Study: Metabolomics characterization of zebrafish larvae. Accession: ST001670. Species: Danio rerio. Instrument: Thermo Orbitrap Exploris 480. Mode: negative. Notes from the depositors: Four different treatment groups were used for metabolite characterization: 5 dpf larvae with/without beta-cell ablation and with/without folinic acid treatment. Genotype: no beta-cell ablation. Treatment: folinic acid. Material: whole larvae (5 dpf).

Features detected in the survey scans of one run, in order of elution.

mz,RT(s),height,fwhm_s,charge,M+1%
173.057,402,1.0e5,9,-,-
390.144,402,8.9e4,6,-,-
318.082,402,6.4e4,8,-,-
260.104,402,5.4e4,5,-,-
172.070,402,2.6e5,6,-,-
248.060,402,7.1e4,6,-,-
146.046,403,1.9e5,5,-,-
174.099,403,1.8e5,7,-,-
192.067,403,1.3e5,6,-,-
190.081,403,1.1e5,7,-,-
165.068,403,9.3e4,8,-,-
386.120,403,9.2e4,6,-,-
714.191,403,9.1e4,5,-,-
274.053,403,6.5e4,7,-,-
226.115,403,6.3e4,10,-,-
358.199,403,5.6e4,6,-,-
139.897,403,5.4e4,16,-,-
232.059,404,2.3e5,7,-,-
233.078,404,2.1e5,9,-,-
195.992,404,1.4e5,6,-,-
223.002,404,1.2e5,30,-,-
302.107,404,1.1e5,7,-,-
351.133,404,1.1e5,6,-,-
157.014,404,1.0e5,11,-,-
152.060,404,1.0e5,5,-,-
188.972,404,9.4e4,24,-,-
417.139,404,9.3e4,4,-,-
423.140,404,8.3e4,7,-,-
314.019,404,7.7e4,7,-,-
196.994,404,7.1e4,12,-,-
229.059,404,6.1e4,7,-,-
377.134,404,5.5e4,5,-,-
147.030,404,3.1e5,11,-,-
517.205,404,2.9e5,4,1,25
301.098,404,2.8e5,5,-,-
260.060,404,2.7e5,8,-,-
169.081,404,1.8e5,10,-,-
172.958,404,1.6e5,12,-,-
246.075,404,1.6e5,7,-,-
219.015,404,1.5e5,18,-,-
215.067,404,1.3e5,5,-,-
201.077,404,1.3e5,7,-,-
328.188,404,9.6e4,12,-,-
132.868,404,8.9e4,9,-,-
112.052,404,8.2e4,37,-,-
343.123,404,6.8e4,5,-,-
236.953,404,6.5e4,9,-,-
430.694,404,6.2e4,5,-,-
338.037,404,5.4e4,5,-,-
128.035,405,4.7e5,5,-,-
116.929,405,3.4e5,24,-,-
194.906,405,2.4e5,5,-,-
242.078,405,2.0e5,6,-,-
201.004,405,1.9e5,16,-,-
317.092,405,1.3e5,5,-,-
171.066,405,1.3e5,18,-,-
254.100,405,1.3e5,5,-,-
208.935,405,1.3e5,6,-,-
100.934,405,9.7e4,14,-,-
346.079,405,5.9e4,5,-,-
320.063,405,5.8e4,4,-,-
108.029,406,1.9e5,18,-,-
348.081,406,6.8e4,3,-,-
269.055,407,3.1e5,3,1,7
227.140,407,2.4e5,19,1,17
158.082,407,1.9e5,6,-,-
137.105,407,1.5e5,6,-,-
297.090,407,1.5e5,5,-,-
317.148,407,1.5e5,5,-,-
268.122,407,1.2e5,5,-,-
149.028,407,1.1e5,6,-,-
305.082,407,8.2e4,3,-,-
242.034,407,8.2e4,5,-,-
404.107,407,7.5e4,4,-,-
279.076,407,7.2e4,4,-,-
250.112,407,6.8e4,3,-,-
188.056,407,6.5e4,5,-,-
94.981,407,6.0e4,15,-,-
131.084,407,5.8e4,5,-,-
231.135,407,5.4e4,11,-,-
226.075,408,4.2e5,5,-,-
346.066,408,2.8e5,10,-,-
198.075,408,2.6e5,7,-,-
283.164,408,2.1e5,4,-,-
212.090,408,2.1e5,6,-,-
178.053,408,1.6e5,16,-,-
194.013,408,1.2e5,7,-,-
195.075,408,9.6e4,5,-,-
280.086,408,9.3e4,5,-,-
224.023,408,8.3e4,4,-,-
288.077,408,8.2e4,5,-,-
203.067,408,7.9e4,5,-,-
305.045,408,7.7e4,20,-,-
268.105,408,7.0e4,7,-,-
255.084,408,7.0e4,7,-,-
162.023,408,6.1e4,8,-,-
166.984,408,5.3e4,15,-,-
152.986,408,4.2e5,5,-,-
313.043,408,3.3e5,7,-,-
282.941,408,1.8e5,7,-,-
318.060,408,1.4e5,7,-,-
187.072,408,8.2e4,6,-,-
353.056,408,7.5e4,7,-,-
196.090,408,7.3e4,4,-,-
254.089,409,1.3e5,5,-,-
528.754,409,7.8e4,10,2,57
281.045,410,5.2e4,5,-,-
334.042,410,1.6e5,7,-,-
124.015,410,1.1e5,7,-,-
166.002,410,1.0e5,6,-,-
235.009,410,9.9e4,6,-,-
320.098,410,9.1e4,7,-,-
423.686,410,6.6e4,5,-,-
376.122,410,6.4e4,3,-,-
357.031,411,5.8e5,5,1,12
168.018,411,4.8e5,7,-,-
88.004,411,4.6e5,39,-,-
426.109,411,4.1e5,5,1,15
127.001,411,2.8e5,42,-,-
266.946,411,2.2e5,9,-,-
364.092,411,1.1e5,7,-,-
91.004,411,1.1e5,34,-,-
249.024,411,9.0e4,7,-,-
122.000,411,8.4e4,7,-,-
286.103,411,5.9e4,4,-,-
381.124,412,1.3e5,5,-,-
373.005,412,1.1e5,6,-,-
158.939,412,5.6e4,6,-,-
355.016,412,5.3e4,4,-,-
183.016,413,2.0e5,9,-,-
105.019,413,1.4e5,32,-,-
424.122,413,1.2e5,5,-,-
359.048,413,1.2e5,8,-,-
411.127,413,7.7e4,5,-,-
333.034,413,7.4e4,5,-,-
119.026,413,6.4e4,5,-,-
112.999,413,6.1e4,5,-,-
303.058,413,6.1e4,3,-,-
131.046,413,5.4e4,5,-,-
202.988,413,2.3e5,37,-,-
281.249,413,1.9e5,3,-,-
187.109,413,1.4e5,14,-,-
142.999,413,1.3e5,4,-,-
286.097,413,1.0e5,3,-,-
174.017,413,1.0e5,5,-,-
455.129,413,8.8e4,5,-,-
210.983,413,8.5e4,5,-,-
372.214,413,8.5e4,11,-,-
450.112,413,7.8e4,4,-,-
425.060,413,6.1e4,5,-,-
369.032,413,5.5e4,7,-,-
369.069,414,2.1e5,9,-,-
289.061,414,1.5e5,5,-,-
521.747,414,1.3e5,7,2,53
295.049,414,1.3e5,3,-,-
217.119,414,1.0e5,10,-,-
179.029,414,9.9e4,6,-,-
311.043,414,8.9e4,3,-,-
290.945,414,6.2e4,5,-,-
301.098,414,5.7e4,2,-,-
210.088,415,2.7e5,7,-,-
473.262,415,1.3e5,4,-,-
313.060,415,1.2e5,4,-,-
220.958,415,1.2e5,4,-,-
283.130,415,5.4e4,5,-,-
159.066,415,5.3e4,5,-,-
76.040,415,4.4e5,6,-,-
119.026,415,1.7e5,5,-,-
103.022,415,1.7e5,5,-,-
123.037,415,1.4e5,5,-,-
117.019,416,5.2e5,6,-,-
340.095,416,1.4e5,3,-,-
388.100,416,1.0e5,5,-,-
222.077,416,6.1e4,7,-,-
178.053,416,6.1e4,3,-,-
295.998,417,4.8e5,5,1,16
333.117,417,3.5e5,6,-,-
110.072,417,2.4e5,3,-,-
201.026,417,2.3e5,26,-,-
386.083,417,2.0e5,5,-,-
496.228,417,1.2e5,7,-,-
175.063,417,1.0e5,7,-,-
213.124,417,6.1e4,3,-,-
429.235,417,4.7e5,6,1,22
317.073,417,2.3e5,23,-,-
264.060,417,1.8e5,5,-,-
459.246,417,6.0e4,5,-,-
358.198,417,5.3e4,4,-,-
449.154,418,3.1e5,5,1,23
242.078,418,2.4e5,5,-,-
318.113,418,2.2e5,3,-,-
253.111,418,1.0e5,7,-,-
376.122,418,1.0e5,6,-,-
471.135,418,1.0e5,3,-,-
375.117,418,8.6e4,7,-,-
135.042,418,8.4e4,8,-,-
501.178,418,7.8e4,5,-,-
304.034,418,6.2e4,12,-,-
253.070,418,5.7e4,5,-,-
239.091,418,5.4e4,4,-,-
278.076,419,2.1e5,7,-,-
420.102,419,1.7e5,5,-,-
431.109,419,1.3e5,4,-,-
572.272,419,1.2e5,7,-,-
259.068,419,9.9e4,5,-,-
643.089,419,7.9e4,24,-,-
235.100,419,5.7e4,5,-,-
354.062,419,5.3e4,4,-,-
236.079,419,5.2e5,5,1,12
126.965,419,3.7e5,104,-,-
110.072,419,3.2e5,4,-,-
332.110,419,2.1e5,6,-,-
208.077,419,1.5e5,6,-,-
195.066,419,6.6e4,5,-,-
115.004,420,3.0e5,5,-,-
176.058,420,2.3e5,5,-,-
208.048,420,2.1e5,6,-,-
178.062,420,1.3e5,5,-,-
119.017,420,1.3e5,9,-,-
157.087,420,8.7e4,29,-,-
166.073,420,8.2e4,5,-,-
244.032,420,7.8e4,5,-,-
153.086,420,7.8e4,9,-,-
172.070,420,5.3e4,3,-,-
206.032,421,3.1e5,5,-,-
401.140,421,2.9e5,8,-,-
162.042,421,2.6e5,7,-,-
165.040,421,2.3e5,11,-,-
156.998,421,8.9e4,7,-,-
184.010,421,4.4e5,35,-,-
154.058,421,2.8e5,7,-,-
201.125,421,1.6e5,12,-,-
182.085,421,1.4e5,11,-,-
422.118,421,1.3e5,6,-,-
180.059,421,1.3e5,4,-,-
100.040,421,1.3e5,7,-,-
187.010,421,1.2e5,33,-,-
265.965,421,1.1e5,4,-,-
213.071,421,7.9e4,9,-,-
217.066,421,5.8e4,9,-,-
217.003,422,4.5e5,27,-,-
201.041,422,4.4e5,15,-,-
414.109,422,2.6e5,7,-,-
265.123,422,2.1e5,5,-,-
371.084,422,1.4e5,5,-,-
271.043,422,8.0e4,7,-,-
179.062,422,6.1e4,4,-,-
123.902,422,5.9e4,3,-,-
159.078,423,5.2e5,5,-,-
103.004,423,1.6e5,9,-,-
131.035,423,1.1e5,12,-,-
327.156,423,1.1e5,3,-,-
139.043,423,8.9e4,9,-,-
141.017,423,4.3e5,33,-,-
121.016,423,1.1e5,11,-,-
285.059,423,1.0e5,5,-,-
344.040,423,7.9e4,10,-,-
112.999,423,7.4e4,3,-,-
339.093,424,1.7e5,9,-,-
203.134,424,1.1e5,11,-,-
235.046,424,1.0e5,5,-,-
347.079,424,1.0e5,5,-,-
293.114,425,3.5e5,7,-,-
399.129,425,2.2e5,3,-,-
124.002,425,2.1e5,62,-,-
103.015,425,2.0e5,43,-,-
203.020,425,1.9e5,9,-,-
249.059,425,1.2e5,9,-,-
298.093,425,1.1e5,6,-,-
358.114,425,9.0e4,5,-,-
255.113,425,2.7e5,6,-,-
110.072,425,2.5e5,5,-,-
478.220,425,2.3e5,3,-,-
449.076,425,2.2e5,4,-,-
248.054,425,2.2e5,5,-,-
406.111,425,2.1e5,7,-,-
407.119,425,1.8e5,8,-,-
93.021,425,1.8e5,13,-,-
302.981,425,1.6e5,6,-,-
178.051,425,1.4e5,9,-,-
95.014,425,9.6e4,7,-,-
229.052,425,9.2e4,5,-,-
223.072,425,7.7e4,3,-,-
333.077,426,3.8e5,9,-,-
188.033,426,3.0e5,7,-,-
87.009,426,2.3e5,17,-,-
187.025,426,2.1e5,11,-,-
399.096,426,1.9e5,5,-,-
395.158,426,1.7e5,3,-,-
282.005,426,1.5e5,6,-,-
642.091,426,1.4e5,20,-,-
342.167,426,1.4e5,11,-,-
391.151,426,1.2e5,3,-,-
258.146,426,1.1e5,6,-,-
83.025,426,1.1e5,21,-,-
388.100,426,8.4e4,3,-,-
118.016,426,7.8e4,7,-,-
233.030,426,7.1e4,7,-,-
139.897,426,6.8e4,6,-,-
306.066,426,6.8e4,5,-,-
181.064,427,4.5e5,4,-,-
295.998,427,4.3e5,4,-,-
155.035,427,3.9e5,9,-,-
129.019,427,3.8e5,10,-,-
190.094,427,3.4e5,5,-,-
153.019,427,2.6e5,7,-,-
245.078,427,2.1e5,7,-,-
838.174,427,2.0e5,5,-,-
318.101,427,1.8e5,5,-,-
251.063,427,1.7e5,5,-,-
160.038,427,1.5e5,11,-,-
145.051,427,1.4e5,14,-,-
237.091,427,1.3e5,7,-,-
278.043,427,1.2e5,5,-,-
143.035,427,1.1e5,15,-,-
119.050,427,1.0e5,4,-,-
125.024,427,9.7e4,9,-,-
139.004,427,6.8e4,7,-,-
417.581,427,5.6e5,5,-,-
403.556,427,4.1e5,5,-,-
208.061,427,3.7e5,7,-,-
178.067,427,3.1e5,4,-,-
195.074,427,2.4e5,4,-,-
110.985,427,2.1e5,16,-,-
332.125,427,2.0e5,5,-,-
327.063,428,3.8e5,3,-,-
279.099,428,3.7e5,5,-,-
262.070,428,3.2e5,6,-,-
127.040,428,1.9e5,12,-,-
350.053,428,1.1e5,7,-,-
90.019,428,9.0e4,12,-,-
328.071,429,5.9e5,4,-,-
275.088,429,3.2e5,7,-,-
75.009,429,1.8e5,18,-,-
360.130,429,1.4e5,5,-,-
286.060,429,1.1e5,6,-,-
129.056,429,1.1e5,35,-,-
125.006,429,9.8e4,5,-,-
305.063,429,8.9e4,5,-,-
151.040,429,7.7e4,16,-,-
794.157,429,4.4e5,4,-,-
251.018,429,1.8e5,3,-,-
624.065,429,7.7e4,3,-,-
136.033,429,6.9e4,13,-,-
395.070,430,2.7e5,5,-,-
382.551,430,1.8e5,6,-,-
793.154,430,1.6e5,5,-,-
112.040,430,1.3e5,5,-,-
330.167,430,1.0e5,8,-,-
299.055,431,5.6e5,3,-,-
88.040,431,4.4e5,5,-,-
231.062,431,3.5e5,4,-,-
115.004,431,2.8e5,9,-,-
257.078,431,2.2e5,4,-,-
349.089,431,1.3e5,4,-,-
217.035,431,1.2e5,6,-,-
205.035,431,1.1e5,16,-,-
820.212,431,1.1e5,3,-,-
79.957,431,1.0e5,3,-,-
146.082,431,7.6e4,5,-,-
376.121,431,7.2e4,7,-,-
121.082,431,4.4e5,6,-,-
175.038,431,3.6e5,3,-,-
181.058,431,3.4e5,5,-,-
154.018,431,1.9e5,5,-,-
350.095,431,1.4e5,3,-,-
154.051,431,1.1e5,3,-,-
185.010,431,8.1e4,9,-,-
473.225,432,3.9e5,3,-,-
317.085,432,3.1e5,4,-,-
111.020,432,9.5e4,21,-,-
91.004,432,8.3e4,7,-,-
78.959,433,4.3e5,3,-,-
392.673,433,3.3e5,4,-,-
362.115,433,2.5e5,3,-,-
359.156,433,2.1e5,5,-,-
243.062,433,1.8e5,4,-,-
227.091,433,1.7e5,5,-,-
264.036,433,1.7e5,4,-,-
299.103,433,1.6e5,3,-,-
379.111,433,1.5e5,3,-,-
260.969,433,1.3e5,7,-,-
372.116,433,1.0e5,3,-,-
872.726,433,8.6e4,3,3,163
218.073,433,6.7e4,7,-,-
147.030,433,4.9e5,13,-,-
448.590,433,4.1e5,4,-,-
89.036,433,4.1e5,5,-,-
129.019,433,3.7e5,4,-,-
701.153,433,3.6e5,4,-,-
641.091,433,3.5e5,186,-,-
345.079,433,3.1e5,5,-,-
399.680,433,2.6e5,3,-,-
255.014,433,2.4e5,3,-,-
456.210,433,2.3e5,5,-,-
309.110,433,2.3e5,3,-,-
677.330,433,2.1e5,4,-,-
351.102,433,1.8e5,3,-,-
219.015,433,1.7e5,15,-,-
115.040,433,1.5e5,55,-,-
